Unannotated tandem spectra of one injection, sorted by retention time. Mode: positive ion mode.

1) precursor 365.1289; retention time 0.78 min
[96.050,641]
[251.088,755]
[297.883,604]
[303.214,547]
[330.864,622]
[336.033,792]
[339.904,755]
[345.123,528]
[361.293,1000]
[363.259,868]

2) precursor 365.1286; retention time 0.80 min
[142.015,194]
[205.084,113]
[226.982,155]
[230.066,151]
[251.100,120]
[284.002,35]
[295.285,106]
[339.936,130]
[352.726,35]
[365.133,1000]

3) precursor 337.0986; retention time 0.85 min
[169.079,649]
[195.936,456]
[206.085,596]
[220.883,509]
[252.073,1000]
[265.159,596]
[302.099,561]
[319.266,509]

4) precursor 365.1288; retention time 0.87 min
[144.880,72]
[195.129,92]
[233.037,74]
[253.836,70]
[278.060,108]
[300.927,78]
[301.145,76]
[323.316,70]
[324.677,82]
[327.396,98]
[335.901,67]
[338.155,59]
[344.062,96]
[365.133,1000]

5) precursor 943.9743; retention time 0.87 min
[175.121,1000]
[401.035,918]
[456.852,776]
[498.005,490]
[669.230,837]
[678.079,918]
[726.310,632]
[900.043,510]
[931.489,469]
[940.983,163]
[941.453,674]
[941.655,490]

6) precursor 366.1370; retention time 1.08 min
[92.958,475]
[111.928,562]
[124.986,400]
[189.871,488]
[244.032,550]
[332.764,750]
[351.102,238]
[357.350,425]
[366.135,1000]

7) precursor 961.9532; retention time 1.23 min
[423.978,135]
[445.783,120]
[454.444,127]
[706.954,156]
[753.831,109]
[764.938,142]
[766.932,135]
[797.508,164]
[869.379,146]
[921.992,124]
[940.990,142]
[944.014,127]
[959.959,1000]
[961.947,120]

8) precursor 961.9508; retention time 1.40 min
[476.992,246]
[507.489,191]
[621.066,221]
[698.943,256]
[707.520,286]
[802.788,261]
[835.830,166]
[922.004,156]
[922.043,402]
[941.711,226]
[959.013,161]
[959.445,457]
[959.954,1000]
[961.959,191]

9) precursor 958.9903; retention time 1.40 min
[411.070,392]
[515.994,706]
[590.229,863]
[654.927,706]
[662.539,608]
[706.128,1000]
[724.884,843]
[784.008,725]
[786.568,392]
[833.909,961]
[873.080,902]
[884.249,627]
[940.978,745]
[958.980,667]

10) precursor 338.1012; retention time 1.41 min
[188.986,793]
[219.144,655]
[227.099,672]
[243.225,672]
[245.075,586]
[256.813,586]
[271.176,638]
[272.101,776]
[278.219,759]
[293.117,897]
[295.204,707]
[305.739,966]
[318.165,948]
[336.188,1000]

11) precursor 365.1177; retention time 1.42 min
[250.092,960]
[258.948,860]
[265.997,1000]
[345.245,380]
[345.867,440]
[361.024,300]
[363.259,380]

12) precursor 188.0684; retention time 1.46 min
[100.934,442]
[105.001,558]
[143.073,488]
[144.067,418]
[145.094,535]
[146.060,1000]
[146.996,488]
[151.074,314]
[153.094,174]
[169.084,198]
[170.057,500]
[170.150,256]
[171.101,570]

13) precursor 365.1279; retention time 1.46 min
[158.926,68]
[172.908,139]
[177.115,117]
[237.927,133]
[277.032,55]
[279.066,94]
[283.137,123]
[305.241,146]
[320.901,129]
[324.828,71]
[329.056,97]
[338.869,191]
[352.304,104]
[365.132,1000]

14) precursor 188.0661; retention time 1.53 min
[87.865,714]
[100.104,671]
[112.956,657]
[118.065,472]
[125.978,529]
[144.080,572]
[144.957,772]
[144.981,1000]
[146.059,671]
[155.055,629]
[155.117,772]
[161.984,743]
[163.968,600]
[172.968,843]

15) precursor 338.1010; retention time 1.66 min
[160.992,382]
[179.001,581]
[180.784,800]
[188.071,1000]
[201.121,164]
[249.262,618]
[250.905,345]
[250.990,545]
[256.975,709]
[264.949,800]
[303.054,527]
[310.718,945]
[336.178,727]

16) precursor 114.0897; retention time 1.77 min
[114.093,1000]

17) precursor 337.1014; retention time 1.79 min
[133.065,68]
[159.031,66]
[203.057,126]
[206.097,105]
[216.125,73]
[223.137,89]
[262.851,103]
[269.060,82]
[301.169,73]
[304.091,103]
[306.976,73]
[316.046,82]
[321.019,78]
[337.103,1000]

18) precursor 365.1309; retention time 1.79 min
[137.013,78]
[165.163,81]
[168.960,83]
[199.926,62]
[243.101,76]
[261.079,76]
[264.962,78]
[281.970,100]
[326.793,87]
[327.070,83]
[344.111,74]
[349.195,62]
[363.130,117]
[365.136,1000]

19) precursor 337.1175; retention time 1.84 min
[187.891,482]
[203.982,333]
[219.026,592]
[225.115,981]
[226.084,555]
[257.314,1000]
[312.714,537]
[333.185,555]
[335.340,445]

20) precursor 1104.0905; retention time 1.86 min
[183.101,1000]
[189.077,189]
[248.866,232]
[268.176,262]
[575.931,189]
[587.279,226]
[687.013,195]
[837.021,183]
[863.836,244]
[879.479,262]
[886.386,268]
[996.578,305]
[1008.741,159]
[1040.962,152]

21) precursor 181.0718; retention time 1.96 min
[85.999,540]
[88.936,310]
[97.969,290]
[100.932,420]
[113.959,430]
[114.981,460]
[141.959,1000]
[142.044,70]
[145.932,330]
[159.968,490]
[164.984,420]
[165.102,380]
[179.073,640]

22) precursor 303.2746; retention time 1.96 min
[137.043,706]
[174.995,667]
[208.884,824]
[260.960,177]
[262.999,1000]
[273.094,627]
[285.275,804]
[301.076,686]

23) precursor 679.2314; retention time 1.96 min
[250.987,295]
[283.164,383]
[314.964,362]
[337.117,242]
[338.115,342]
[365.137,1000]
[366.132,315]
[453.515,161]
[510.012,161]
[617.010,215]
[632.927,269]
[636.844,188]
[661.535,215]
[664.456,195]

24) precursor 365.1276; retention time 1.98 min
[161.875,500]
[193.130,652]
[204.142,783]
[215.237,804]
[232.039,804]
[233.083,1000]
[239.234,826]
[281.352,935]
[300.348,978]
[301.135,783]
[330.843,544]
[331.024,565]
[362.698,913]
[363.206,565]

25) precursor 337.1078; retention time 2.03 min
[143.077,715]
[185.051,667]
[231.030,540]
[280.868,492]
[281.966,1000]
[286.143,778]
[297.063,460]
[305.238,873]
[314.139,699]
[314.854,619]
[314.967,508]
[330.094,460]
[334.174,667]
[335.194,572]

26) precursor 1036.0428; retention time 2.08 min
[388.888,915]
[458.769,638]
[654.433,894]
[722.822,724]
[733.855,511]
[738.099,638]
[837.557,340]
[910.223,894]
[943.986,1000]
[991.902,426]
[1022.983,936]

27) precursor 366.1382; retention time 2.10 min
[92.942,329]
[181.081,214]
[182.186,271]
[196.898,214]
[207.064,186]
[208.113,207]
[281.252,300]
[298.031,207]
[308.830,236]
[341.248,286]
[347.208,278]
[357.877,228]
[363.817,271]
[366.142,1000]

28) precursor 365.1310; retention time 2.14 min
[104.049,105]
[105.032,91]
[210.244,84]
[229.041,116]
[243.992,96]
[262.847,123]
[267.749,75]
[294.919,89]
[321.115,68]
[339.852,82]
[341.365,82]
[346.063,68]
[363.297,128]
[365.134,1000]

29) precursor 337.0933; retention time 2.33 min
[163.138,823]
[169.017,627]
[173.969,255]
[187.136,510]
[210.888,471]
[223.092,510]
[249.998,490]
[265.993,686]
[308.225,1000]
[322.311,823]
[335.179,647]
[335.223,901]

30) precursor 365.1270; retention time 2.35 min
[109.960,104]
[129.018,188]
[229.074,417]
[243.094,583]
[258.109,688]
[273.008,1000]
[290.028,896]
[323.173,729]
[335.259,375]
[339.218,646]
[353.946,271]
[360.185,396]
[363.221,375]
[363.293,792]

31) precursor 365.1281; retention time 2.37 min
[109.041,641]
[136.073,656]
[136.878,531]
[169.133,906]
[201.067,1000]
[215.050,688]
[225.752,594]
[251.094,672]
[253.969,469]
[270.921,516]
[297.114,609]
[306.251,609]
[310.255,516]
[323.169,594]

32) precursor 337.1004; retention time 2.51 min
[107.038,122]
[133.980,124]
[195.869,114]
[223.100,122]
[234.066,112]
[251.157,132]
[264.036,99]
[276.049,114]
[277.085,91]
[287.049,96]
[307.911,99]
[313.909,99]
[335.183,127]
[337.105,1000]

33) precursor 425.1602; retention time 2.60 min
[106.048,213]
[225.115,165]
[230.093,292]
[258.026,266]
[291.086,1000]
[292.089,160]
[300.017,292]
[359.075,207]
[365.131,170]
[379.091,160]
[398.246,181]
[398.949,207]
[407.313,186]
[423.313,218]

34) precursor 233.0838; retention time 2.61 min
[192.980,365]
[195.068,271]
[200.061,1000]
[231.116,583]

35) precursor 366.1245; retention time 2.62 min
[209.805,524]
[222.112,698]
[223.095,635]
[226.123,603]
[235.059,714]
[274.945,666]
[295.179,698]
[313.260,968]
[325.118,825]
[341.241,714]
[347.308,619]
[348.177,650]
[349.031,1000]
[357.907,650]

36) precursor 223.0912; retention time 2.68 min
[97.116,146]
[101.054,130]
[139.962,150]
[147.076,209]
[167.953,178]
[183.109,142]
[198.954,43]
[199.055,241]
[210.099,130]
[221.079,166]
[223.095,1000]

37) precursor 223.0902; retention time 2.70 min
[98.974,283]
[105.067,283]
[119.087,379]
[162.042,310]
[167.005,331]
[182.988,262]
[184.102,303]
[187.981,290]
[198.009,262]
[200.070,317]
[207.130,338]
[212.025,435]
[221.073,262]
[223.094,1000]

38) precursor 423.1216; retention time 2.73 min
[123.043,304]
[127.037,128]
[134.910,130]
[139.038,276]
[163.039,123]
[171.143,135]
[203.071,125]
[223.095,220]
[231.046,189]
[265.144,184]
[291.087,1000]
[291.158,133]
[367.944,143]
[420.134,130]

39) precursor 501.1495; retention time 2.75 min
[115.060,864]
[137.057,697]
[215.085,682]
[261.111,682]
[280.221,712]
[289.086,742]
[291.093,909]
[335.675,697]
[411.441,1000]
[415.768,697]
[445.048,818]
[490.400,682]
[494.255,712]
[498.246,894]

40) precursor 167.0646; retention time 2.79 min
[109.029,673]
[111.010,816]
[120.079,714]
[123.115,490]
[126.036,592]
[127.041,918]
[129.007,694]
[137.059,775]
[137.101,1000]
[141.059,857]
[143.996,694]
[150.053,918]
[152.142,694]
[167.067,755]

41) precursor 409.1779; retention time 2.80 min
[110.974,324]
[211.128,303]
[213.079,365]
[244.088,276]
[254.156,269]
[276.181,297]
[277.035,317]
[278.159,386]
[299.007,359]
[334.080,427]
[342.245,324]
[371.081,283]
[401.849,303]
[409.183,1000]

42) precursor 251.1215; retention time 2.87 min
[98.972,547]
[109.066,984]
[130.063,515]
[173.094,859]
[181.028,687]
[191.119,953]
[195.087,625]
[206.129,812]
[217.107,562]
[231.055,515]
[234.078,531]
[245.284,594]
[247.740,672]
[249.112,1000]

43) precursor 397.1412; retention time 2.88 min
[82.967,322]
[128.066,308]
[157.092,274]
[191.036,294]
[204.765,253]
[236.089,253]
[237.050,260]
[248.182,301]
[264.156,343]
[312.074,336]
[336.814,253]
[374.112,322]
[394.229,288]
[397.146,1000]

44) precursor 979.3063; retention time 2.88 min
[222.082,223]
[275.055,163]
[346.852,202]
[373.166,206]
[451.999,180]
[478.163,240]
[501.157,1000]
[502.159,618]
[506.176,163]
[575.197,210]
[610.040,176]
[689.259,185]
[721.320,167]
[767.815,167]

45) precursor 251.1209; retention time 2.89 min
[75.881,81]
[136.062,81]
[163.072,79]
[169.123,88]
[190.942,98]
[210.951,94]
[215.088,75]
[228.951,77]
[229.071,75]
[234.178,104]
[235.050,81]
[248.825,88]
[249.212,90]
[251.125,1000]

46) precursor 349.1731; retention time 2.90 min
[125.059,192]
[133.097,200]
[140.115,208]
[151.113,224]
[154.067,200]
[163.111,204]
[185.082,1000]
[203.139,208]
[212.083,200]
[244.188,196]
[276.112,245]
[343.170,200]
[347.105,188]
[347.145,224]

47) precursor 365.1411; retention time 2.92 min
[125.964,938]
[126.987,667]
[167.070,938]
[168.082,1000]
[197.111,854]
[245.094,646]
[285.884,792]
[296.096,729]
[298.884,813]
[303.083,375]
[314.103,563]
[345.142,834]
[349.195,417]
[361.274,354]

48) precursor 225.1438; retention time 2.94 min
[99.047,304]
[107.049,444]
[109.037,252]
[119.089,326]
[123.114,348]
[138.982,230]
[149.060,319]
[151.032,222]
[177.060,304]
[181.065,230]
[205.133,252]
[207.137,1000]
[208.154,326]
[223.101,267]

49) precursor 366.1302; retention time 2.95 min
[133.058,205]
[171.993,234]
[247.142,263]
[252.127,216]
[300.083,363]
[301.159,351]
[320.100,298]
[335.158,257]
[346.174,228]
[347.227,228]
[360.692,321]
[361.887,216]
[364.090,240]
[366.135,1000]

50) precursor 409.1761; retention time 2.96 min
[123.042,871]
[181.049,777]
[195.833,871]
[209.074,777]
[222.085,740]
[278.129,833]
[279.169,963]
[285.090,833]
[295.128,759]
[295.155,777]
[342.223,963]
[389.120,777]
[407.157,1000]
[407.185,796]

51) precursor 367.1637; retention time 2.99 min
[98.103,227]
[119.045,212]
[123.110,237]
[187.136,273]
[207.124,227]
[249.161,298]
[256.931,217]
[293.066,222]
[305.666,207]
[308.767,207]
[309.208,187]
[328.104,278]
[363.168,192]
[365.132,1000]

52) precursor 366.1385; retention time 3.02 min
[150.971,414]
[175.095,442]
[190.099,625]
[207.135,423]
[268.107,481]
[289.093,375]
[300.872,414]
[307.122,452]
[329.186,423]
[337.025,673]
[346.121,471]
[346.142,510]
[364.223,385]
[366.135,1000]

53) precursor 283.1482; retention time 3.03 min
[95.090,73]
[109.095,72]
[111.081,156]
[128.064,81]
[146.071,81]
[181.055,75]
[199.088,86]
[229.755,72]
[249.108,75]
[251.085,151]
[265.142,250]
[266.148,124]
[281.138,189]
[283.150,1000]

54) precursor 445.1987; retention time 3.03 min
[80.003,119]
[105.071,154]
[130.104,117]
[145.102,287]
[159.089,119]
[159.117,119]
[173.094,138]
[201.133,128]
[212.118,117]
[247.130,163]
[255.119,124]
[265.144,1000]
[266.150,158]
[267.151,158]

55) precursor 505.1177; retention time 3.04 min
[123.042,836]
[211.157,927]
[251.126,1000]
[254.048,855]
[255.221,745]
[267.114,836]
[288.085,855]
[295.121,890]
[321.193,691]
[386.157,909]
[409.123,818]
[423.142,890]
[502.118,763]
[502.658,909]

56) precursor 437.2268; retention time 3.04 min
[127.122,374]
[176.126,435]
[206.063,351]
[209.082,382]
[236.098,374]
[256.060,397]
[264.052,397]
[271.130,328]
[272.121,351]
[396.056,397]
[399.132,336]
[401.278,351]
[435.261,534]
[437.230,1000]

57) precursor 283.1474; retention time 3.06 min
[116.020,608]
[175.126,674]
[176.951,554]
[187.111,608]
[201.008,565]
[215.208,619]
[219.070,489]
[225.112,511]
[227.072,587]
[242.081,489]
[251.089,1000]
[266.140,522]
[281.100,565]
[281.136,934]

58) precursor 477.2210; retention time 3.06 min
[133.046,855]
[151.037,728]
[209.059,764]
[211.035,709]
[219.014,800]
[220.141,982]
[223.101,746]
[243.153,1000]
[293.212,746]
[297.150,964]
[327.164,764]
[331.969,746]
[456.202,873]
[475.168,728]

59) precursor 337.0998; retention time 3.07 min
[127.039,625]
[181.043,875]
[203.068,609]
[239.166,828]
[260.744,765]
[268.019,547]
[269.132,828]
[292.123,781]
[292.171,672]
[313.859,656]
[319.192,750]
[319.281,1000]
[335.179,562]
[335.208,640]

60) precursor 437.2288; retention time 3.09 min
[136.087,790]
[181.049,677]
[193.047,661]
[249.102,564]
[267.124,838]
[273.074,694]
[273.107,919]
[324.139,694]
[357.105,838]
[398.158,790]
[421.224,1000]
[425.155,613]
[435.181,661]
[435.705,694]

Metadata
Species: Homo sapiens
Mass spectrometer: maXis
Clinical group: healthy
Extract: ethanol-water (1:1)
Method: electrospray ionization (positive), C18 reverse phase, maXis Impact
Material: skin swab
Dataset: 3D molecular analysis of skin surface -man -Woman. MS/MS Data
